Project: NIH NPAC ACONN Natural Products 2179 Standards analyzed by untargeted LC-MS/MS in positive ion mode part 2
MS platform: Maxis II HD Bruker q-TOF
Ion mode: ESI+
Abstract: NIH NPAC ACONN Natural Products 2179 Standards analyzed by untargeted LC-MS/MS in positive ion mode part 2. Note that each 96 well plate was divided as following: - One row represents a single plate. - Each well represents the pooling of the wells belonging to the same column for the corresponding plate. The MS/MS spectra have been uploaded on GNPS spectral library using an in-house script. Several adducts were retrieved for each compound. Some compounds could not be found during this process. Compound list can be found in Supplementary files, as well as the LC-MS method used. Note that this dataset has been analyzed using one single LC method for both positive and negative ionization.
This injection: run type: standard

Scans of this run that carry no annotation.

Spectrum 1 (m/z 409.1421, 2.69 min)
+++ (>30%): 335.1390, 347.1393, 379.1280, 391.1252, 409.1429 | ++ (10-30%): 249.1068, 262.1095, 305.1091, 319.1463, 380.1275

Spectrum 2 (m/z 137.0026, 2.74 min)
+++ (>30%): 86.9928, 95.0090, 95.9988, 104.0148 | ++ (10-30%): 77.9863, 86.0018, 97.0006, 116.0062 | + (<10%): 85.9876, 125.0120

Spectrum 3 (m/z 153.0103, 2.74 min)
+++ (>30%): 78.9957, 88.9880, 97.0081, 123.0070, 140.9787, 141.0186 | ++ (10-30%): 90.9808, 109.0131, 110.0208, 118.0166

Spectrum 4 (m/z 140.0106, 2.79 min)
+++ (>30%): 97.0073, 99.0038, 124.9648 | ++ (10-30%): 78.9956, 93.9780, 109.0040, 110.0104 | + (<10%): 90.0002, 101.9936, 119.9978

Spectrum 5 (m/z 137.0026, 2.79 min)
+++ (>30%): 86.0036, 86.9917, 95.0086, 95.9990, 104.0145 | ++ (10-30%): 76.9975, 77.9871, 87.9966, 116.0058 | + (<10%): 97.0028

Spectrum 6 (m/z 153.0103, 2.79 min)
+++ (>30%): 97.0072, 104.9935, 108.9945, 109.0114, 132.0185 | ++ (10-30%): 78.9990, 90.9803, 110.0194, 123.0075, 140.9978

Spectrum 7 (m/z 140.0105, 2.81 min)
+++ (>30%): 78.9951, 88.9906, 97.0066, 99.0043, 110.0098, 124.9674 | ++ (10-30%): 80.9839, 106.0119, 125.0051, 127.0005

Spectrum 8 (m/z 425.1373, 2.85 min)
+++ (>30%): 334.0955, 349.1189, 393.1091, 425.1353 | ++ (10-30%): 263.0822, 264.0908, 292.0847, 306.1004, 350.1224, 394.1121

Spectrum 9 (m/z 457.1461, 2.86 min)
+++ (>30%): 335.1399, 379.1301 | ++ (10-30%): 320.1161, 380.1336 | + (<10%): 235.0877, 250.1103, 278.1054, 279.1135, 336.1431

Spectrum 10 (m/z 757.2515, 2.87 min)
+++ (>30%): 335.1394, 379.1296 | ++ (10-30%): 380.1328 | + (<10%): 336.1426

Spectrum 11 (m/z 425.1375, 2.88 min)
+++ (>30%): 334.0939, 349.1185, 393.1091, 425.1362 | ++ (10-30%): 263.0833, 264.0882, 292.0844, 306.0992, 350.1234, 394.1137

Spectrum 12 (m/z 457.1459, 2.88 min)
+++ (>30%): 335.1393, 379.1293 | ++ (10-30%): 320.1168, 380.1332 | + (<10%): 235.0868, 250.1108, 278.1049, 279.1125, 336.1421

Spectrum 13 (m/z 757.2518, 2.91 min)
+++ (>30%): 335.1407, 379.1281 | ++ (10-30%): 380.1347 | + (<10%): 320.1252, 336.1439

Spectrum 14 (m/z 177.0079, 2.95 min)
+++ (>30%): 86.0017, 95.0093, 96.0066, 104.0144 | ++ (10-30%): 86.9934, 105.0126, 116.0070, 117.0038 | + (<10%): 108.9943, 117.9990

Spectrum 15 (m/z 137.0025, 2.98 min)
+++ (>30%): 77.9871, 86.0030, 86.9923, 95.0097, 95.9983, 104.0141 | ++ (10-30%): 87.9957, 116.0079 | + (<10%): 76.9986, 97.0050

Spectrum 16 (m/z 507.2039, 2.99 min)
+++ (>30%): 137.0601 | ++ (10-30%): 151.0772, 285.1160, 287.1313, 489.1903 | + (<10%): 119.0504, 122.0388, 138.0613, 253.0874, 461.2023

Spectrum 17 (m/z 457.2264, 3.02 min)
+++ (>30%): 130.0656 | ++ (10-30%): 131.0714, 198.1300, 379.1293, 457.2238 | + (<10%): 114.0421, 260.1026, 328.1662, 371.1459, 389.1594

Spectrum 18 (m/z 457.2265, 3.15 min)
+++ (>30%): 130.0663, 198.1289, 371.1495 | ++ (10-30%): 131.0695, 157.0757, 242.0933 | + (<10%): 144.0804, 168.0841, 373.1669, 379.1262

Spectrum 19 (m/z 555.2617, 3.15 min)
+++ (>30%): 194.0991, 306.1236, 479.2110, 519.2413 | ++ (10-30%): 170.0961, 208.1041, 223.1236, 291.0996, 461.1973, 501.2278

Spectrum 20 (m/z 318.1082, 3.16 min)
+++ (>30%): 84.9584, 162.9741, 180.9844, 198.9952 | ++ (10-30%): 80.0219, 102.9706, 165.9653, 186.9985, 205.0063, 276.1595

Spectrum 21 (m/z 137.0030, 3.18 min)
+++ (>30%): 86.0026, 86.9929, 95.0071, 95.9991, 104.0159 | ++ (10-30%): 77.9860 | + (<10%): 78.0080, 96.9840, 108.0098, 116.0057

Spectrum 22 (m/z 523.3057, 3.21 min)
+++ (>30%): 325.1332, 385.1363 | ++ (10-30%): 263.1303, 279.1285, 281.1428, 323.1361, 367.1252, 403.1460, 445.1399, 463.1509

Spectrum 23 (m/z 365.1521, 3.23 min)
+++ (>30%): 365.1511 | ++ (10-30%): 293.0905, 308.1177, 321.0888, 321.1255, 322.1303 | + (<10%): 265.0997, 291.1131, 305.1306, 333.1234

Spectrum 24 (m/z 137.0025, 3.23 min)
+++ (>30%): 86.0035, 86.9930, 95.0096, 95.9993, 104.0148 | ++ (10-30%): 76.9956, 77.9856, 97.0006, 116.0035 | + (<10%): 87.9936

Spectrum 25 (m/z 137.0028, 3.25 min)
+++ (>30%): 86.9922, 95.0089, 95.9991, 104.0141 | ++ (10-30%): 77.9875, 86.0046 | + (<10%): 87.9289, 97.0029, 99.0061, 116.0071

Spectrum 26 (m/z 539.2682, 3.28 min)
+++ (>30%): 155.0618, 236.1073, 240.0779, 254.0908, 375.1434, 403.1370, 471.2036, 521.2576 | ++ (10-30%): 120.0443, 196.1132

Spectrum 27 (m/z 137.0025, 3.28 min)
+++ (>30%): 86.0039, 86.9927, 95.0085, 95.9991 | ++ (10-30%): 76.9965, 77.9876, 87.9993, 104.0136, 116.0075 | + (<10%): 120.0012

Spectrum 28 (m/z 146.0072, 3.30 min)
+++ (>30%): 95.0095, 95.9988, 104.0169 | ++ (10-30%): 71.9261, 86.9908, 88.9675, 116.0054, 124.9916, 134.9213, 136.9194

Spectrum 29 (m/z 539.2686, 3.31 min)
+++ (>30%): 196.1131, 197.1190, 240.0744, 292.1064, 306.1236, 307.1274, 403.1440, 520.2456, 521.2460 | ++ (10-30%): 278.1290

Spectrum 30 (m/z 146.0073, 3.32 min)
+++ (>30%): 86.0041, 95.0087, 95.9994, 104.0150 | ++ (10-30%): 70.9569, 86.9909, 99.0046, 118.0041, 134.9194, 135.9227

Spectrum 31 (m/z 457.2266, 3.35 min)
+++ (>30%): 130.0660 | ++ (10-30%): 131.0737, 132.0792, 146.0627, 371.1483, 397.2385 | + (<10%): 95.0466, 379.1249, 379.1501, 389.1619

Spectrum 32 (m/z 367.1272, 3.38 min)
+++ (>30%): 152.9463, 202.0052, 202.0198, 220.0300, 238.0406, 256.0475, 264.0893, 273.1215, 278.0311, 364.0978

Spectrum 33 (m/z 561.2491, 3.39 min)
+++ (>30%): 493.1855, 561.2535 | ++ (10-30%): 276.0464, 494.1920 | + (<10%): 95.0527, 140.9963, 253.0720, 254.1177, 519.2083, 520.2048

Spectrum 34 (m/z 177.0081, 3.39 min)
+++ (>30%): 86.0021, 95.0095, 104.0148 | ++ (10-30%): 86.9983, 96.0046, 97.0024, 116.0062, 117.0041, 126.0108, 147.0061

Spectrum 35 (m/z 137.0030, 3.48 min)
+++ (>30%): 86.9918, 95.0091, 95.9971, 104.0140 | ++ (10-30%): 77.9867, 86.0027, 87.9272, 105.0080 | + (<10%): 87.9934, 116.0101

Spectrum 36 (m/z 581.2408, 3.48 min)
+++ (>30%): 95.0860, 123.0808, 167.0352, 203.1067, 273.1115, 371.1819, 475.1367, 493.1505, 545.2150, 563.2256

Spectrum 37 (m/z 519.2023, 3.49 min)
+++ (>30%): 271.0928, 519.2015 | ++ (10-30%): 95.0514, 130.0648 | + (<10%): 159.0235, 257.0892, 278.1360, 291.1078, 321.1214, 322.9076

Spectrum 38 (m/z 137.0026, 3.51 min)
+++ (>30%): 77.9876, 86.0050, 86.9914, 95.0095, 95.9984, 104.0145 | ++ (10-30%): 116.0075 | + (<10%): 87.9985, 102.9550, 104.8606

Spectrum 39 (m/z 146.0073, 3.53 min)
+++ (>30%): 77.9884, 86.9918, 95.0097 | ++ (10-30%): 72.9373, 86.0008, 88.9134, 90.9468, 95.9985, 108.9598, 116.0065

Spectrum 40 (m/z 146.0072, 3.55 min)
+++ (>30%): 86.0033, 86.9902, 95.0092, 104.0144 | ++ (10-30%): 87.9981, 88.9689, 90.9474, 116.0073, 116.9125, 134.9214

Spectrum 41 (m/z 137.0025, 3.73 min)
+++ (>30%): 86.9924, 95.0098, 95.9984 | ++ (10-30%): 77.9859, 86.0015, 104.0131, 116.0073 | + (<10%): 74.0086, 86.0326, 99.0064

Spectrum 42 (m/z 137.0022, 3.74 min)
+++ (>30%): 77.9866, 86.0035, 86.9918, 95.0084, 95.9996, 104.0151 | ++ (10-30%): 87.9949, 116.0059 | + (<10%): 78.9933, 97.0039

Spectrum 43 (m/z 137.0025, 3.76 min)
+++ (>30%): 77.9873, 85.9975, 86.9929, 95.0100, 95.9990, 104.0127 | ++ (10-30%): 76.9968, 125.0113 | + (<10%): 97.0018, 108.9967

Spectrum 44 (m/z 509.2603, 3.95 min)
+++ (>30%): 83.0494, 233.1521 | ++ (10-30%): 79.0193, 158.1150, 159.0811, 173.0988, 216.1467, 234.1707, 315.1956, 331.0805

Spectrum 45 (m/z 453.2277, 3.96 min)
+++ (>30%): 139.0351, 337.1750, 355.1876 | ++ (10-30%): 93.0698, 109.1050, 134.9817, 145.1160, 216.9847, 315.2035, 331.2303

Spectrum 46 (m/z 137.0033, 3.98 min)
+++ (>30%): 77.9866, 86.0020, 86.9914, 95.0104, 95.9989, 104.0123 | ++ (10-30%): 87.9994, 97.0028 | + (<10%): 87.9887, 115.9970

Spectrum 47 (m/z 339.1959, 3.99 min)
+++ (>30%): 84.9585, 110.9785, 123.9564, 152.9478, 156.9669, 178.0867, 214.2487, 219.9861, 271.1309, 283.2648

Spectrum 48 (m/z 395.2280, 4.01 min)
+++ (>30%): 105.0708, 121.0643, 133.1041, 135.0819, 147.0780, 161.0984, 175.1124, 217.1590 | ++ (10-30%): 119.0876, 317.2050

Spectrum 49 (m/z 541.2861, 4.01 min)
+++ (>30%): 79.0200 | ++ (10-30%): 283.1725, 301.1784 | + (<10%): 105.0664, 185.0643, 265.1566, 284.1715, 312.1735, 325.1859, 343.1969

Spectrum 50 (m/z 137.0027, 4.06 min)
+++ (>30%): 86.9939, 95.0094, 95.9994, 104.0152 | ++ (10-30%): 77.9881, 86.0044, 100.0064, 116.0065 | + (<10%): 98.0043, 106.9980

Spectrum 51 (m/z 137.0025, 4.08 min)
+++ (>30%): 86.9906, 95.0083, 95.9988, 104.0143 | ++ (10-30%): 97.0066 | + (<10%): 76.9907, 77.9709, 86.0611, 105.0046, 116.0034

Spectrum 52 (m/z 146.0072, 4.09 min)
+++ (>30%): 78.0063, 95.0075, 95.9971, 134.9191, 136.9366 | ++ (10-30%): 72.9341, 73.9272, 116.0072, 118.9281, 122.9713

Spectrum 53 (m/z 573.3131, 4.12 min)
+++ (>30%): 79.0198, 145.1020, 333.2103, 343.1933, 361.1941 | ++ (10-30%): 119.0874, 255.1750, 283.1685, 311.1655, 393.2183

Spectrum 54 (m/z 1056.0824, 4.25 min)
+++ (>30%): 83.0468, 193.0386, 315.1943, 389.1612, 489.2149 | ++ (10-30%): 215.1426, 316.2000, 371.1525, 390.1697, 471.2063

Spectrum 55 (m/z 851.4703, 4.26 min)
+++ (>30%): 437.2310 | ++ (10-30%): 337.1774, 438.2324 | + (<10%): 83.0477, 315.2006

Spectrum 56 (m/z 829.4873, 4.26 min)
+++ (>30%): 83.0488, 145.1024, 233.1574, 315.1915 | ++ (10-30%): 104.1092, 171.1240, 183.1121, 215.1460, 234.1604, 695.2925

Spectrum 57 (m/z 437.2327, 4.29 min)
+++ (>30%): 337.1785, 437.2275 | ++ (10-30%): 120.0672, 135.1207, 146.0685, 159.0830, 159.1190, 188.1496, 215.0716, 275.1661

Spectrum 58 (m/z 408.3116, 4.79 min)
+++ (>30%): 150.0874, 178.1204, 248.1642, 250.1793, 251.1838 | ++ (10-30%): 151.0979, 164.1066, 221.1750, 266.1739, 294.2075

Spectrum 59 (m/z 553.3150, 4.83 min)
+++ (>30%): 251.0490, 307.1110, 363.1731, 419.2362, 475.2979 | ++ (10-30%): 225.0451, 364.1745, 420.2361, 476.3012 | + (<10%): 308.1134

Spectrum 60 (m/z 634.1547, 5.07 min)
+++ (>30%): 634.1541 | + (<10%): 80.9485, 158.0823, 184.8881, 205.0781, 246.9952, 330.9190, 467.3446, 467.3729, 609.8427

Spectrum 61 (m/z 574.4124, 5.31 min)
+++ (>30%): 282.3172, 574.4090 | ++ (10-30%): 86.0586, 159.0848, 283.3204 | + (<10%): 171.0774, 205.0860, 235.0625, 350.3418, 530.4139

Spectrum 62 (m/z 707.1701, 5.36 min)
+++ (>30%): 707.1721 | + (<10%): 223.0585, 225.0518, 227.0490, 268.9933, 299.0670, 300.0656, 301.0644, 357.0738, 363.0166

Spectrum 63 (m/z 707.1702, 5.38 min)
+++ (>30%): 707.1743 | ++ (10-30%): 371.1653, 543.1696 | + (<10%): 107.9674, 246.9257, 303.0070, 359.0572, 381.2893, 381.3216, 639.7573

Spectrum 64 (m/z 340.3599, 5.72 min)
+++ (>30%): 340.3626 | + (<10%): 95.0176, 135.1196, 138.0881, 142.1243, 171.9195, 178.8807, 216.9370, 260.8900, 262.1527

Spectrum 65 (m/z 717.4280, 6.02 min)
+++ (>30%): 497.2803, 717.4283 | ++ (10-30%): 441.2136, 498.2877 | + (<10%): 151.1125, 193.1605

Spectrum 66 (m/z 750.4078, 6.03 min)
+++ (>30%): 709.3831, 710.3875 | ++ (10-30%): 693.3533, 711.3823 | + (<10%): 694.3631, 695.3510, 712.3770

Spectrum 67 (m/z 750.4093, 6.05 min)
+++ (>30%): 709.3847, 710.3878, 711.3849 | ++ (10-30%): 693.3566 | + (<10%): 331.1468, 694.3556, 695.3530

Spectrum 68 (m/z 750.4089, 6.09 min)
+++ (>30%): 709.3832, 710.3876 | ++ (10-30%): 693.3511, 711.3828 | + (<10%): 331.1443, 694.3539, 695.3542, 712.3889

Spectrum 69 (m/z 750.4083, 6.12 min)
+++ (>30%): 709.3831, 710.3868, 711.3875 | ++ (10-30%): 693.3519 | + (<10%): 694.3518, 695.3481

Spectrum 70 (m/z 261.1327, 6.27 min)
+++ (>30%): 261.1303 | ++ (10-30%): 92.9472, 170.9965, 194.0191 | + (<10%): 107.0495, 176.0539, 189.0040, 220.8644, 228.8944, 233.9023

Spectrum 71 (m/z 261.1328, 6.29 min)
+++ (>30%): 261.1293 | ++ (10-30%): 107.0501, 146.0724, 171.0001, 228.8936 | + (<10%): 120.9551, 128.0638, 131.0491, 142.9633, 238.8847

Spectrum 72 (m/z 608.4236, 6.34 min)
+++ (>30%): 608.4227 | + (<10%): 90.9749, 163.0000, 190.9039, 202.9044, 266.8364, 289.3574, 297.2429, 329.1695, 372.9936

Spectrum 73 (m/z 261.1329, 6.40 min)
+++ (>30%): 261.1301 | ++ (10-30%): 156.9635, 194.0121 | + (<10%): 92.9475, 117.9530, 133.0670, 152.9560, 192.8978, 206.1190, 230.8574

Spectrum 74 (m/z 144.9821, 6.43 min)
+++ (>30%): 121.9662 | ++ (10-30%): 103.9589, 131.9587 | + (<10%): 98.9522, 118.9657

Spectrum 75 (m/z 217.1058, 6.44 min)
+++ (>30%): 217.1063 | ++ (10-30%): 80.9255, 94.9050 | + (<10%): 90.9756, 119.0851, 133.9569, 135.9198, 158.9950, 189.1387

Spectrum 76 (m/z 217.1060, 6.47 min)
+++ (>30%): 217.1039 | ++ (10-30%): 97.8963, 118.9722, 201.0769 | + (<10%): 80.9446, 110.9106, 116.0494, 145.0764

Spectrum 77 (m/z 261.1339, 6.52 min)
+++ (>30%): 261.1310 | ++ (10-30%): 170.9955 | + (<10%): 116.9708, 124.9390, 148.0818, 152.9855, 154.9475, 172.9615, 189.0077, 210.8804

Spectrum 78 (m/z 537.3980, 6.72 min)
+++ (>30%): 537.3958 | ++ (10-30%): 282.2806 | + (<10%): 128.9530, 163.0051, 281.2953, 283.2824, 299.3092, 305.0251, 369.2809, 490.8041

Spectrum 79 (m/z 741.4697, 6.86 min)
+++ (>30%): 439.2029, 495.2666, 551.3328, 607.3946, 663.4551, 664.4614 | ++ (10-30%): 383.1394, 440.2079, 496.2716, 608.3977

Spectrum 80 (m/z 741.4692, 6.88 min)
+++ (>30%): 383.1396, 439.2060, 495.2676, 551.3322, 607.3941, 663.4576, 664.4622 | ++ (10-30%): 327.0786, 496.2725, 608.3970

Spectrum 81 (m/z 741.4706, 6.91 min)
+++ (>30%): 383.1402, 439.2011, 495.2695, 551.3295, 607.3961, 663.4609 | ++ (10-30%): 327.0793, 496.2769, 552.3344, 664.4584

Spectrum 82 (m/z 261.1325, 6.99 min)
+++ (>30%): 261.1324 | + (<10%): 74.9360, 79.0229, 92.9510, 105.0683, 118.9696, 149.0653, 157.0930, 171.0011, 228.0519

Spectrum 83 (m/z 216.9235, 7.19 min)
+++ (>30%): 80.9467, 93.0380, 162.1125

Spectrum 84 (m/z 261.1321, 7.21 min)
+++ (>30%): 261.1311 | + (<10%): 110.9576, 124.9693, 133.1061, 133.9742, 137.0596, 161.0939, 170.9958, 189.0020, 190.9882

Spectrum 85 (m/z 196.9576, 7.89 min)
+++ (>30%): 72.9342, 134.9601, 152.9669 | ++ (10-30%): 79.0203, 107.9221, 131.9506, 156.9573, 168.9608, 180.9897, 182.9174

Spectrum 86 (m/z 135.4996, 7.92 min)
+++ (>30%): 72.9360, 86.9925, 90.9466, 95.0089, 95.9986 | ++ (10-30%): 77.9857, 86.0051, 87.9076, 100.9405, 116.9089

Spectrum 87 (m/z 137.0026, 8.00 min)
+++ (>30%): 86.0033, 86.9919, 95.0094, 95.9985, 104.0146 | ++ (10-30%): 77.9863, 116.0055, 125.0122 | + (<10%): 87.9934, 97.0006

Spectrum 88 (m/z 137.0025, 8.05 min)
+++ (>30%): 86.9920, 95.0096, 95.9988, 104.0135 | ++ (10-30%): 77.9875, 86.0029, 87.9985, 116.0070 | + (<10%): 99.0055, 125.0131

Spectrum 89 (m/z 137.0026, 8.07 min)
+++ (>30%): 86.0021, 86.9927, 95.0092, 95.9992, 104.0134 | ++ (10-30%): 77.9884, 102.9522, 116.0063 | + (<10%): 80.0109, 87.9940

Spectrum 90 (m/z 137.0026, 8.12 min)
+++ (>30%): 77.9858, 86.0025, 86.9929, 95.0093, 95.9987, 104.0150 | ++ (10-30%): 108.0131, 116.0065, 125.0125 | + (<10%): 120.9640

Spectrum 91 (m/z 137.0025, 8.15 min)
+++ (>30%): 86.9928, 95.0092, 95.9990, 104.0140 | ++ (10-30%): 86.0030, 87.9284, 87.9944, 116.0063 | + (<10%): 77.9840, 102.9559

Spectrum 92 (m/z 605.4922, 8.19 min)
+++ (>30%): 152.9475, 170.9589, 545.4905 | ++ (10-30%): 155.9357, 188.9707, 247.9318, 545.9915, 565.9657, 575.4889 | + (<10%): 546.4973

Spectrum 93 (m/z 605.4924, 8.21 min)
+++ (>30%): 152.9481, 170.9590, 545.4879 | ++ (10-30%): 153.9472, 155.9326, 188.9705, 545.9877, 546.4901, 575.4920 | + (<10%): 247.9334

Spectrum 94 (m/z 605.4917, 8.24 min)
+++ (>30%): 152.9487, 170.9581, 545.4886, 545.9884 | ++ (10-30%): 155.9337, 188.9686, 546.4943, 565.9628, 575.4889 | + (<10%): 173.9468

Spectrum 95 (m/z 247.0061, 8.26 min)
+++ (>30%): 143.0125, 159.0078, 168.9913, 186.9279, 187.0031 | ++ (10-30%): 125.0003, 143.9842, 153.8949, 168.9181, 171.9061

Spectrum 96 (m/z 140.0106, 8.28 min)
+++ (>30%): 97.0081, 99.0023 | ++ (10-30%): 78.9576, 80.9906, 124.9650, 127.9906 | + (<10%): 79.0228, 106.9563, 109.9392, 126.9769

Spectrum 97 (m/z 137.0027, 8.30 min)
+++ (>30%): 86.0010, 86.9917, 95.0082, 95.9965, 104.0153 | ++ (10-30%): 105.0141, 108.0037 | + (<10%): 77.0014, 90.0020, 97.0103

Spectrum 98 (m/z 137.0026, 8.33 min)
+++ (>30%): 86.0023, 86.9929, 95.0093, 95.9984 | ++ (10-30%): 96.9974, 97.0085, 104.0171, 116.0056, 125.0147 | + (<10%): 96.0246

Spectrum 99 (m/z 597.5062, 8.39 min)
+++ (>30%): 528.4990 | ++ (10-30%): 95.0115, 172.9996, 519.4866, 528.9846, 529.0107, 537.5071, 545.4962 | + (<10%): 136.9763, 519.9947

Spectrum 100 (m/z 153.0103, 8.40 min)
+++ (>30%): 78.9968, 97.0082 | ++ (10-30%): 72.9357, 87.9056, 90.9475, 101.0144, 123.0096, 140.9831, 141.0156, 141.9877

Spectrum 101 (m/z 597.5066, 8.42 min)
+++ (>30%): 519.4946, 528.4957 | ++ (10-30%): 154.9869, 528.9988, 537.5012, 545.9500 | + (<10%): 152.9490, 395.4795, 545.4888, 565.9480

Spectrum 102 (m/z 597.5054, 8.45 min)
+++ (>30%): 528.4969, 528.9995 | ++ (10-30%): 136.9756, 154.9881, 170.9595, 247.9358, 472.4860, 519.4966, 545.4899, 565.9640

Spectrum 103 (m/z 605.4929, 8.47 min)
+++ (>30%): 152.9474, 170.9580, 545.4879 | ++ (10-30%): 155.9354, 173.9467, 247.9334, 536.4757, 545.9872, 546.4843, 575.4913
